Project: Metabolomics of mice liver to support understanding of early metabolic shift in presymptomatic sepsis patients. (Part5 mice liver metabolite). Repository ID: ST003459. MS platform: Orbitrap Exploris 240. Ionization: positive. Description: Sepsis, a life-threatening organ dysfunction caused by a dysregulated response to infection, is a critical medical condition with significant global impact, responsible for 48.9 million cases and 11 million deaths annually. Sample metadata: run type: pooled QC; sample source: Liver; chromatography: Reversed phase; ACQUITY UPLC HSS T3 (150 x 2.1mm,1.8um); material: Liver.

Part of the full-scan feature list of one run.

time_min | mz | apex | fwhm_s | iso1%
6.36 | 472.806 | 3.0e5 | 3 | -
6.36 | 502.273 | 3.0e5 | 3 | -
6.36 | 452.562 | 2.9e5 | 3 | -
6.36 | 187.108 | 2.8e5 | 3 | -
6.36 | 638.592 | 2.7e5 | 3 | -
6.36 | 172.133 | 2.5e5 | 4 | -
6.36 | 321.192 | 2.4e5 | 3 | -
6.36 | 418.265 | 2.2e5 | 3 | -
6.36 | 638.342 | 1.8e5 | 3 | 76
6.36 | 830.765 | 1.7e5 | 3 | -
6.36 | 490.284 | 1.7e5 | 3 | -
6.36 | 654.020 | 1.2e5 | 4 | -
6.37 | 691.352 | 1.3e6 | 3 | 38
6.37 | 327.201 | 1.1e6 | 3 | -
6.37 | 565.304 | 8.1e5 | 3 | 76
6.37 | 537.327 | 7.6e5 | 3 | 66
6.37 | 836.117 | 4.7e5 | 3 | 140
6.37 | 617.137 | 3.7e5 | 3 | 95
6.37 | 595.340 | 3.1e5 | 3 | -
6.37 | 590.667 | 3.0e5 | 3 | 90
6.37 | 608.339 | 2.9e5 | 3 | -
6.37 | 503.325 | 2.7e5 | 3 | -
6.37 | 522.291 | 2.4e5 | 3 | -
6.37 | 659.353 | 2.2e5 | 4 | 33
6.37 | 261.144 | 2.1e5 | 3 | -
6.37 | 395.726 | 2.0e5 | 3 | -
6.37 | 568.322 | 1.9e5 | 3 | -
6.37 | 583.835 | 1.6e5 | 3 | -
6.37 | 707.895 | 1.6e5 | 3 | 92
6.37 | 631.345 | 1.5e5 | 3 | -
6.37 | 492.289 | 1.5e5 | 4 | -
6.37 | 424.232 | 1.2e5 | 4 | -
6.38 | 272.186 | 9.9e5 | 3 | -
6.38 | 329.150 | 8.3e5 | 3 | -
6.38 | 333.156 | 7.3e5 | 3 | -
6.38 | 416.213 | 5.9e5 | 3 | -
6.38 | 645.350 | 5.5e5 | 3 | -
6.38 | 617.388 | 4.2e5 | 3 | -
6.38 | 645.099 | 4.0e5 | 3 | 82
6.38 | 516.319 | 3.1e5 | 4 | 80
6.38 | 507.267 | 3.0e5 | 3 | -
6.38 | 634.314 | 2.6e5 | 3 | 109
6.38 | 389.559 | 2.5e5 | 3 | -
6.38 | 566.309 | 1.7e5 | 3 | -
6.38 | 717.683 | 1.3e5 | 3 | -
6.38 | 386.738 | 1.3e5 | 3 | -
6.38 | 102.091 | 1.3e5 | 27 | -
6.39 | 540.663 | 1.3e6 | 3 | 92
6.39 | 632.304 | 5.1e5 | 3 | 40
6.39 | 253.164 | 4.2e5 | 3 | -
6.39 | 532.779 | 3.7e5 | 3 | 54
6.39 | 810.492 | 2.5e5 | 3 | 89
6.39 | 627.953 | 1.4e5 | 3 | -
6.40 | 576.827 | 7.2e5 | 3 | 76
6.40 | 379.221 | 5.7e5 | 3 | -
6.40 | 384.887 | 5.1e5 | 3 | 70
6.40 | 591.327 | 3.8e5 | 3 | -
6.40 | 672.544 | 3.3e5 | 2 | 75
6.40 | 756.083 | 3.2e5 | 3 | 122
6.40 | 672.711 | 3.0e5 | 3 | -
6.40 | 567.564 | 3.0e5 | 3 | -
6.40 | 807.052 | 2.4e5 | 3 | -
6.40 | 567.314 | 1.8e5 | 3 | -
6.40 | 628.155 | 1.7e5 | 3 | -
6.40 | 627.990 | 1.6e5 | 3 | -
6.40 | 421.281 | 1.5e5 | 3 | -
6.40 | 784.440 | 1.4e5 | 4 | 144
6.40 | 672.378 | 1.4e5 | 3 | -
6.42 | 276.134 | 5.7e5 | 3 | -
6.42 | 786.845 | 4.1e5 | 3 | -
6.42 | 786.644 | 3.8e5 | 3 | -
6.42 | 621.143 | 3.7e5 | 3 | -
6.42 | 537.783 | 2.7e5 | 3 | 76
6.42 | 261.127 | 2.4e5 | 5 | -
6.42 | 328.127 | 1.9e5 | 3 | -
6.42 | 627.320 | 1.9e5 | 3 | -
6.42 | 534.285 | 1.4e5 | 5 | -
6.42 | 807.251 | 1.3e5 | 3 | -
6.43 | 418.753 | 9.5e5 | 3 | 47
6.43 | 482.764 | 8.7e5 | 3 | 56
6.43 | 402.233 | 6.2e5 | 3 | -
6.43 | 579.293 | 4.7e5 | 3 | 77
6.43 | 324.189 | 4.5e5 | 5 | -
6.43 | 366.202 | 3.3e5 | 6 | -
6.43 | 649.342 | 2.9e5 | 3 | -
6.43 | 532.280 | 2.6e5 | 2 | -
6.43 | 581.833 | 1.6e5 | 3 | -
6.43 | 650.860 | 1.5e5 | 5 | 60
6.44 | 632.011 | 9.8e5 | 3 | 106
6.44 | 105.033 | 8.2e5 | 3 | -
6.44 | 524.598 | 8.2e5 | 4 | 89
6.44 | 346.216 | 4.5e5 | 3 | -
6.44 | 742.421 | 4.4e5 | 3 | -
6.44 | 703.129 | 3.8e5 | 3 | -
6.44 | 786.394 | 3.3e5 | 4 | 86
6.44 | 691.864 | 3.1e5 | 3 | -
6.44 | 672.010 | 3.0e5 | 3 | -
6.44 | 474.260 | 2.9e5 | 3 | 83
6.44 | 702.878 | 2.3e5 | 3 | 118
6.44 | 603.348 | 2.3e5 | 3 | -
6.44 | 396.740 | 2.2e5 | 3 | -
6.44 | 641.004 | 1.8e5 | 4 | -
6.44 | 407.229 | 1.7e5 | 5 | -
6.44 | 703.629 | 1.6e5 | 3 | -
6.45 | 767.946 | 7.9e5 | 3 | 84
6.45 | 180.065 | 7.6e5 | 3 | -
6.45 | 491.254 | 6.8e5 | 3 | 55
6.45 | 701.912 | 6.7e5 | 3 | 81
6.45 | 613.330 | 5.9e5 | 4 | 57
6.45 | 780.948 | 5.3e5 | 3 | 69
6.45 | 686.391 | 4.7e5 | 3 | 73
6.45 | 431.262 | 3.3e5 | 3 | -
6.45 | 564.344 | 3.3e5 | 4 | 97
6.45 | 529.270 | 3.3e5 | 3 | 102
6.45 | 202.180 | 2.5e5 | 3 | -
6.45 | 775.217 | 2.1e5 | 3 | -
6.45 | 557.323 | 2.0e5 | 3 | -
6.45 | 81.070 | 1.9e5 | 3 | -
6.45 | 684.376 | 1.7e5 | 3 | -
6.45 | 303.211 | 1.6e5 | 5 | -
6.46 | 216.123 | 8.2e5 | 3 | -
6.46 | 202.107 | 8.0e5 | 3 | -
6.46 | 281.150 | 7.6e5 | 3 | -
6.46 | 724.380 | 7.1e5 | 3 | 68
6.46 | 272.089 | 5.8e5 | 3 | -
6.46 | 701.044 | 5.5e5 | 2 | 106
6.46 | 724.630 | 5.4e5 | 3 | -
6.46 | 706.385 | 5.1e5 | 3 | 78
6.46 | 354.200 | 3.9e5 | 3 | -
6.46 | 724.129 | 3.5e5 | 3 | 57
6.46 | 215.139 | 3.4e5 | 3 | -
6.46 | 316.223 | 2.7e5 | 3 | -
6.46 | 156.102 | 2.4e5 | 3 | -
6.46 | 334.140 | 1.9e5 | 3 | -
6.46 | 507.228 | 1.7e5 | 3 | -
6.46 | 564.304 | 1.6e5 | 3 | -
6.46 | 683.706 | 1.4e5 | 3 | -
6.46 | 609.332 | 1.2e5 | 4 | -
6.47 | 678.109 | 9.2e5 | 3 | 75
6.47 | 733.902 | 8.1e5 | 3 | 78
6.47 | 588.565 | 7.9e5 | 3 | 43
6.47 | 677.859 | 7.8e5 | 3 | 110
6.47 | 421.256 | 4.0e5 | 3 | -
6.47 | 696.119 | 4.0e5 | 3 | -
6.47 | 347.171 | 3.0e5 | 3 | -
6.47 | 583.377 | 2.9e5 | 5 | 67
6.47 | 695.617 | 2.2e5 | 3 | -
6.47 | 611.989 | 2.0e5 | 3 | -
6.47 | 687.877 | 1.6e5 | 3 | -
6.47 | 623.978 | 1.5e5 | 3 | 93
6.47 | 350.174 | 1.4e5 | 3 | -
6.47 | 389.588 | 1.2e5 | 4 | -
6.48 | 784.083 | 1.0e6 | 3 | 123
6.48 | 249.127 | 9.8e5 | 3 | -
6.48 | 658.360 | 9.3e5 | 3 | 68
6.48 | 117.070 | 7.6e5 | 4 | -
6.48 | 588.314 | 7.0e5 | 3 | 89
6.48 | 205.083 | 6.1e5 | 3 | -
6.48 | 86.096 | 5.7e5 | 3 | -
6.48 | 359.229 | 5.7e5 | 3 | -
6.48 | 267.168 | 5.7e5 | 3 | -
6.48 | 371.227 | 5.5e5 | 3 | -
6.48 | 695.869 | 4.9e5 | 3 | 48
6.48 | 649.869 | 2.5e5 | 3 | 92
6.48 | 711.400 | 2.4e5 | 3 | -
6.48 | 574.318 | 2.2e5 | 3 | -
6.48 | 710.374 | 2.0e5 | 3 | -
6.48 | 567.292 | 1.4e5 | 3 | -
6.49 | 536.299 | 1.0e6 | 3 | 61
6.49 | 530.320 | 6.9e5 | 3 | 66
6.49 | 754.893 | 5.1e5 | 3 | 69
6.49 | 417.565 | 4.0e5 | 3 | 67
6.49 | 377.185 | 1.8e5 | 3 | -
6.50 | 559.672 | 1.4e6 | 3 | 104
6.50 | 378.734 | 1.3e6 | 3 | 38
6.50 | 490.786 | 1.2e6 | 3 | 61
6.50 | 508.612 | 1.1e6 | 3 | 84
6.50 | 285.124 | 1.1e6 | 3 | -
6.50 | 458.309 | 7.8e5 | 3 | -
6.50 | 478.319 | 7.8e5 | 2 | -
6.50 | 773.405 | 7.0e5 | 3 | 85
6.50 | 492.279 | 6.4e5 | 3 | -
6.50 | 625.843 | 6.2e5 | 5 | 55
6.50 | 822.775 | 5.8e5 | 3 | 129
6.50 | 420.256 | 5.6e5 | 3 | -
6.50 | 420.005 | 5.4e5 | 3 | -
6.50 | 104.053 | 5.4e5 | 3 | -
6.50 | 569.377 | 3.9e5 | 3 | -
6.50 | 789.373 | 3.8e5 | 3 | -
6.50 | 430.244 | 3.7e5 | 3 | -
6.50 | 472.325 | 3.4e5 | 3 | -
6.50 | 565.297 | 3.0e5 | 2 | -
6.50 | 652.062 | 3.0e5 | 3 | -
6.50 | 726.763 | 2.8e5 | 3 | 144
6.50 | 753.063 | 2.3e5 | 3 | -
6.50 | 652.313 | 2.3e5 | 3 | -
6.50 | 316.127 | 2.3e5 | 3 | -
6.50 | 647.825 | 1.9e5 | 3 | 62
6.52 | 309.144 | 7.5e5 | 2 | -
6.52 | 586.831 | 6.2e5 | 4 | 64
